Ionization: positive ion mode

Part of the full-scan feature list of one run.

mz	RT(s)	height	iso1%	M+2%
203.138	171	7.1e1	-	-
474.168	176	2.8e2	28	-
319.136	177	1.1e2	-	-
298.096	183	6.0e1	-	-
501.116	184	6.9e1	-	-
448.192	189	3.3e2	-	-
188.068	191	5.0e2	-	-
205.097	192	3.0e2	16	-
189.073	192	1.3e2	-	-
561.239	196	2.0e2	30	-
338.084	198	2.1e2	21	-
231.170	201	1.1e2	-	-
347.130	213	8.4e1	-	-
603.129	216	1.2e2	-	-
580.138	216	9.0e1	-	-
581.144	217	3.6e3	33	9
613.137	217	7.7e1	-	-
449.107	220	6.4e1	-	-
130.967	224	5.7e1	-	-
595.163	227	2.1e2	-	-
584.161	228	8.8e1	-	-
613.151	229	9.5e1	-	-
581.145	232	3.6e3	34	10
563.136	232	1.1e2	-	-
613.141	232	8.8e1	-	-
634.060	232	5.8e1	-	-
547.141	233	1.0e2	-	-
565.148	233	3.9e3	38	10
723.088	234	1.1e2	-	-
612.164	236	3.1e3	33	8
449.105	236	2.7e2	-	-
664.070	236	1.9e2	-	-
633.139	236	1.9e2	-	-
643.148	236	1.5e2	33	-
1221.315	236	1.2e2	56	-
1274.224	236	1.2e2	97	-
610.149	236	2.2e2	-	-
665.081	236	1.6e2	-	-
609.142	236	8.5e1	-	-
757.211	238	7.0e1	46	-
757.224	238	6.1e1	-	-
422.160	239	5.6e1	-	-
595.164	240	2.5e2	31	-
337.052	240	7.3e2	-	-
338.060	240	1.5e2	-	-
355.066	240	1.2e2	-	-
245.187	244	1.0e2	-	-
565.149	244	3.0e3	30	9
727.206	245	9.4e1	50	-
547.139	245	7.0e1	-	-
339.061	245	1.6e3	-	-
340.071	245	4.3e2	-	-
730.045	245	1.1e2	-	-
437.990	245	7.9e1	22	-
434.015	245	5.8e1	-	-
449.103	247	1.5e3	31	8
619.071	249	5.8e1	-	-
588.131	249	5.7e1	-	-
565.146	250	4.7e3	41	11
547.143	250	2.1e2	28	-
1182.222	250	6.8e1	-	-
618.066	250	6.6e1	-	-
587.136	250	1.9e2	-	-
1151.297	250	7.4e1	63	-
235.171	256	1.1e3	-	-
236.180	256	3.2e2	-	-
596.170	257	4.4e3	31	8
433.111	257	4.8e2	21	-
648.077	257	2.5e2	-	-
1242.237	257	1.9e2	-	-
649.083	257	1.9e2	40	-
1244.241	257	9.7e1	-	-
617.149	258	2.6e2	34	-
596.405	258	6.1e1	-	-
480.223	260	3.5e2	33	-
338.090	260	1.1e2	-	-
757.197	263	4.0e3	37	12
565.156	263	2.6e2	22	-
811.114	263	7.1e1	-	-
787.209	265	3.9e3	37	13
626.181	265	3.4e3	30	8
647.158	265	2.1e2	35	-
463.123	265	2.1e2	-	-
678.086	265	1.7e2	-	-
679.092	265	1.6e2	-	-
1302.263	265	9.2e1	83	-
626.746	265	8.6e1	-	-
809.189	265	6.1e1	-	-
841.127	265	5.7e1	-	-
579.170	267	5.8e1	-	-
480.222	268	2.9e2	-	-
683.144	271	7.9e2	33	9
653.136	271	1.2e2	-	-
596.172	271	5.7e1	-	-
279.172	272	6.2e1	-	-
433.111	273	4.0e2	24	-
130.968	274	6.1e1	-	-
787.203	276	6.5e1	-	-
347.172	278	8.2e1	-	-
339.073	279	1.3e2	-	-
